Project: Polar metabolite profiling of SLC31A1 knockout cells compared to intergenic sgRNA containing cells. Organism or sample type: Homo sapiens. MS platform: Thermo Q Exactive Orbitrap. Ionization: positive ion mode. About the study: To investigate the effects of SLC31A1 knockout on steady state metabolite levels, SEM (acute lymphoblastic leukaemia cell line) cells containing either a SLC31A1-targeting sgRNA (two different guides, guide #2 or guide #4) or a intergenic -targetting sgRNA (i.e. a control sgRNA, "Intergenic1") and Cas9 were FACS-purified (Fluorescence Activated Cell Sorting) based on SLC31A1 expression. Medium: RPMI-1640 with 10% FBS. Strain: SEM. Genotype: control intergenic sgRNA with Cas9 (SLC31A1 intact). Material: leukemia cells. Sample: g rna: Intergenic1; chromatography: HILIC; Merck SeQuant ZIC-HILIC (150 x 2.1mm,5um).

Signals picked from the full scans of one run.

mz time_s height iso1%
109.040 418 2.8e6 -
199.071 418 2.4e6 -
154.050 419 8.7e7 8
260.076 419 2.8e7 11
126.055 419 1.9e7 5
149.071 419 1.6e7 6
136.039 419 7.8e6 8
143.045 419 2.9e6 -
220.081 419 2.8e6 -
256.081 419 2.5e6 14
216.086 419 2.3e6 10
139.050 420 1.0e8 7
121.040 420 9.4e6 4
231.097 420 7.7e6 11
184.060 420 6.5e6 -
156.065 420 5.7e6 16
125.035 420 3.5e6 -
232.081 420 2.3e6 -
157.061 421 1.0e8 7
185.056 421 2.9e6 -
190.107 421 2.5e6 -
202.119 422 5.2e6 9
183.076 423 8.6e6 9
191.103 423 6.4e6 7
158.045 423 3.7e6 -
170.092 425 1.3e7 8
190.071 425 2.8e6 8
144.982 425 2.5e6 -
102.055 426 3.5e7 -
124.100 426 9.9e6 -
214.071 427 5.5e6 9
124.087 427 3.0e6 -
261.108 428 3.5e6 -
196.060 428 2.4e6 12
118.086 430 2.4e7 5
124.100 430 2.3e7 -
77.091 430 9.3e6 -
72.081 430 3.9e6 7
140.034 431 9.2e6 6
246.097 431 7.1e6 11
194.066 431 2.6e6 -
215.102 433 5.7e6 9
132.065 434 9.9e6 6
150.076 434 5.4e6 -
222.097 435 1.1e8 9
122.084 435 1.0e7 -
278.123 435 2.6e6 12
244.079 436 8.3e6 8
171.076 437 4.7e6 -
189.087 438 2.2e7 7
213.087 438 1.4e7 -
155.045 439 3.4e6 7
121.081 441 2.8e6 -
116.066 442 3.1e6 -
116.071 444 4.6e8 0
122.084 444 9.1e7 -
117.074 444 2.7e7 2
70.065 444 1.1e7 7
229.082 444 7.0e6 11
75.075 445 6.1e6 -
70.065 446 1.1e7 7
116.075 446 3.6e6 13
121.081 446 3.4e6 -
184.060 448 2.3e8 9
173.056 448 3.0e7 7
179.081 448 1.4e7 9
166.050 448 1.1e7 9
138.055 448 5.9e6 8
156.065 448 5.1e6 8
88.076 448 2.8e6 5
116.067 448 2.5e6 -
142.050 450 2.6e6 -
247.092 453 4.0e7 10
113.034 454 2.6e6 -
192.087 456 5.0e6 9
230.077 457 5.5e6 10
150.076 457 4.4e6 6
122.081 457 3.1e6 -
186.087 457 2.8e6 9
187.071 458 4.1e7 8
192.108 458 2.4e7 -
182.081 458 1.3e7 11
169.061 458 1.1e7 8
145.100 458 7.9e6 -
174.085 458 7.1e6 -
136.076 458 5.4e6 9
165.055 458 4.2e6 10
130.068 458 3.2e6 -
290.087 459 5.4e6 14
273.108 459 3.1e6 15
171.076 460 3.1e7 -
206.102 461 4.5e6 10
128.071 461 2.5e6 -
189.087 466 1.7e8 8
171.076 466 4.7e7 7
153.066 466 1.9e7 7
257.077 466 3.4e6 12
217.082 467 4.9e7 10
233.113 467 4.7e6 11
252.108 468 1.5e7 10
199.071 471 3.3e6 9
227.102 471 2.6e6 12
191.102 472 4.1e6 -
225.087 472 2.5e6 11
162.112 473 2.9e7 7
221.113 473 1.4e7 9
292.102 473 6.2e6 -
276.071 473 2.5e6 13
102.055 474 1.2e7 -
146.118 474 7.9e6 7
294.082 474 5.5e6 12
202.071 474 4.7e6 -
83.060 474 2.5e6 -
278.087 475 6.2e6 11
246.108 475 5.3e6 10
230.027 475 2.5e6 9
234.097 476 1.9e7 10
274.103 477 3.5e7 11
230.113 477 8.3e6 10
130.050 477 6.5e6 6
194.066 477 4.2e6 -
89.034 477 2.9e6 -
201.087 479 2.4e7 9
183.076 479 2.8e6 -
170.045 480 2.4e6 -
204.087 481 2.4e7 9
226.071 481 3.8e6 10
245.113 481 2.3e6 12
229.082 482 1.6e7 9
236.076 482 8.2e6 -
212.055 482 2.9e6 13
243.097 484 2.5e7 10
175.108 484 4.7e6 7
316.102 485 1.4e7 14
258.097 485 2.3e6 15
160.060 487 3.1e6 7
261.108 488 8.8e6 11
249.108 488 8.7e6 9
256.045 488 3.0e6 11
246.058 488 2.3e6 -
224.076 489 7.6e6 7
104.071 490 6.6e6 4
257.065 490 2.5e6 16
166.053 492 3.1e7 -
149.027 495 4.0e6 6
242.066 495 3.5e6 13
225.048 496 8.7e6 6
118.086 496 8.1e6 -
158.092 496 3.1e6 -
172.067 496 3.0e6 -
123.055 497 4.9e6 -
199.071 497 4.6e6 10
291.118 497 2.4e6 -
204.064 498 2.6e6 -
109.040 498 2.5e6 -
203.066 499 3.9e8 8
185.056 499 2.1e8 8
167.045 499 1.1e8 8
137.035 499 8.5e7 6
155.045 499 2.4e7 6
121.040 499 1.1e7 5
139.050 499 8.5e6 6
149.035 499 3.9e6 10
187.071 502 7.6e6 8
144.066 502 6.9e6 -
214.071 503 4.7e7 10
196.060 503 2.7e6 10
286.092 504 5.0e6 12
162.076 505 2.6e7 6
160.060 505 1.4e7 6
102.055 505 7.5e6 -
171.113 505 7.2e6 10
247.057 505 6.3e6 7
346.113 505 3.0e6 14
178.071 506 1.6e7 6
392.118 506 1.3e7 16
142.050 506 5.8e6 9
236.076 507 4.1e7 9
293.098 507 1.3e7 12
143.045 507 6.8e6 6
298.093 507 5.4e6 10
314.053 507 2.6e6 -
217.082 508 5.3e7 9
232.081 508 7.0e6 10
266.087 508 3.3e6 9
323.012 508 3.2e6 8
320.097 510 1.4e7 13
244.081 510 1.0e7 10
262.092 510 4.9e6 12
174.076 510 3.8e6 9
257.113 510 2.4e6 -
216.087 511 3.8e6 -
264.107 516 7.2e6 12
229.082 516 3.3e6 14
219.097 518 2.0e8 9
212.095 518 1.1e8 8
212.055 518 2.8e7 11
201.087 518 1.6e7 7
183.076 518 6.8e6 7
206.102 518 5.3e6 10
276.107 518 4.4e6 10
153.066 518 4.2e6 -
257.065 518 3.9e6 15
277.103 518 3.6e6 11
223.092 518 3.5e6 -
251.123 518 3.2e6 -
248.076 518 3.1e6 -
259.092 518 2.9e6 11
156.029 520 4.7e6 -
191.066 520 2.5e6 -
203.055 521 4.4e6 -
294.118 521 3.3e6 17
239.139 521 2.9e6 17
280.102 521 2.8e6 -
238.092 522 2.9e7 9
190.071 522 2.6e7 8
220.081 522 1.7e7 8
192.087 522 8.2e6 9
214.091 522 4.8e6 9
130.050 522 4.1e6 -
304.102 522 4.1e6 13
186.040 522 3.9e6 7
230.066 522 3.4e6 14
208.082 523 3.3e7 7
272.076 523 5.9e6 -
172.060 523 5.9e6 8
274.092 523 5.6e6 15
206.066 523 3.5e6 -
322.113 523 2.9e6 16
256.081 524 1.2e7 12
218.113 524 3.0e6 -
140.034 526 2.7e6 -
170.045 527 2.2e7 8
120.066 530 2.1e7 5
125.076 530 9.4e6 -
74.060 530 2.7e6 -
288.107 530 2.5e6 -
156.077 531 2.1e7 7
165.088 533 3.8e7 -
118.079 533 8.2e6 -
133.069 533 6.5e6 -
441.162 534 1.7e7 21
184.073 534 4.9e6 5
280.092 534 2.9e6 12
258.110 535 5.5e8 9
132.076 535 7.7e7 4
102.055 535 5.7e6 -
124.999 535 2.8e6 -
104.107 536 2.5e6 -
159.076 536 2.4e6 -
129.066 537 4.2e6 -
198.040 537 3.0e6 13
132.066 538 2.0e8 6
86.060 538 8.3e6 6
233.077 538 6.8e6 7
390.059 538 3.7e6 -
215.066 538 2.5e6 -
114.055 541 2.5e6 -
90.055 542 2.4e7 3
94.062 542 8.0e6 -
222.097 543 2.0e7 8
200.055 543 5.9e6 9
336.089 543 4.1e6 9
160.060 543 3.3e6 -
333.086 544 3.6e7 11
282.118 544 9.7e6 11
242.066 544 3.6e6 13
247.092 545 1.6e7 10
268.102 545 1.5e7 9
250.092 545 1.0e7 9
178.071 545 9.4e6 6
155.045 546 9.0e6 6
173.056 546 3.7e6 8
252.108 547 4.3e6 11
408.113 547 3.4e6 19
170.058 549 3.4e7 4
146.092 551 1.9e7 4
124.087 551 2.4e6 -
130.050 552 7.7e7 -
74.060 553 4.2e6 -
120.066 554 4.3e7 5
101.071 554 5.1e6 -
266.087 555 3.6e6 11
130.050 557 3.4e8 -
332.561 557 2.3e6 29
664.115 558 8.7e6 26
104.107 558 4.5e6 -
147.076 559 3.4e8 6
84.044 559 2.4e7 -
101.071 559 8.1e6 6
148.073 559 2.4e6 -
130.050 560 3.8e8 6
249.108 560 1.7e7 11
171.076 560 1.7e7 8
102.055 560 4.1e6 -
312.092 561 2.5e6 11
201.051 561 2.3e6 10
126.022 565 1.5e7 2
132.065 566 2.7e6 -
104.107 567 2.5e7 6
133.061 568 2.1e7 5
87.055 568 2.4e6 -
192.087 569 1.2e7 8
268.102 569 9.6e6 10
238.092 569 5.0e6 -
90.055 570 1.8e7 3
263.087 573 6.8e6 10
222.097 573 3.8e6 10
190.071 574 1.2e7 7
104.071 574 8.8e6 4
106.050 575 1.2e7 4
118.086 576 1.1e7 -
208.082 577 4.5e6 -
96.044 577 3.1e6 5
200.055 579 3.8e7 8
298.113 579 5.9e6 11
233.077 579 5.2e6 -
182.045 579 3.5e6 8
180.087 580 2.6e7 6
144.066 580 1.6e7 6
162.076 581 9.8e7 7
148.060 581 6.1e6 -
290.098 582 2.9e6 12
76.039 583 4.7e6 -
252.108 583 3.5e6 11
399.144 584 1.1e7 18
84.044 585 1.0e7 -
125.000 585 8.8e6 -
184.064 587 1.1e7 -
184.080 588 9.1e6 -
184.087 588 2.7e6 -
367.139 590 5.5e7 11
427.105 590 4.3e6 18
98.984 590 3.4e6 -
395.160 590 2.7e6 16
184.073 591 1.7e9 5
148.060 591 1.8e8 0
130.050 591 8.8e7 6
262.050 591 5.7e7 -
84.044 591 1.9e7 4
102.055 591 1.5e7 6
149.064 591 1.1e7 4
171.076 591 4.0e6 -
185.071 592 5.8e6 -
154.074 592 3.5e6 -
184.066 593 1.2e7 -
184.138 593 4.8e6 7
184.084 593 4.5e6 -
184.009 593 3.1e6 -
131.118 595 4.8e6 -
159.076 597 2.5e6 -
136.060 600 5.0e7 5
90.055 600 5.0e6 -
206.055 602 7.4e6 6
398.081 602 2.7e6 15
104.070 602 2.4e6 -
505.069 603 3.8e7 20
508.072 603 4.5e6 17
134.045 603 3.7e6 -
176.055 604 2.9e6 7
328.123 605 5.2e6 16
194.066 606 2.4e6 10
428.036 607 3.1e6 14
102.055 608 4.1e6 -
268.102 608 2.8e6 12
220.081 610 6.9e6 9
192.087 611 7.0e6 8
250.092 611 6.2e6 10
234.077 611 2.3e6 9
178.071 612 4.3e6 7
205.082 613 1.1e7 6
222.097 613 3.7e6 9
120.066 616 1.2e7 4
118.086 616 7.1e6 -
104.071 616 2.5e6 -
166.071 618 2.9e8 6
230.066 621 3.2e7 10
102.055 622 3.4e6 -
322.113 623 2.5e6 12
318.082 626 2.5e6 13
233.065 627 4.0e6 9
215.055 627 3.9e6 11
208.081 631 3.1e6 8
224.076 634 1.0e7 9
248.076 635 3.8e6 11
284.097 636 1.7e7 10
231.011 637 3.2e6 8
238.092 638 1.8e7 9
314.108 642 1.2e7 11
169.097 644 4.2e6 9
275.087 644 3.2e6 9
128.034 648 6.3e6 5
148.060 649 5.7e6 -
254.087 650 2.2e7 8
308.097 650 8.6e6 11
246.061 650 4.3e6 9
272.076 652 1.0e7 12
338.108 652 2.9e6 13
266.087 655 6.7e6 10
368.118 656 3.7e6 14
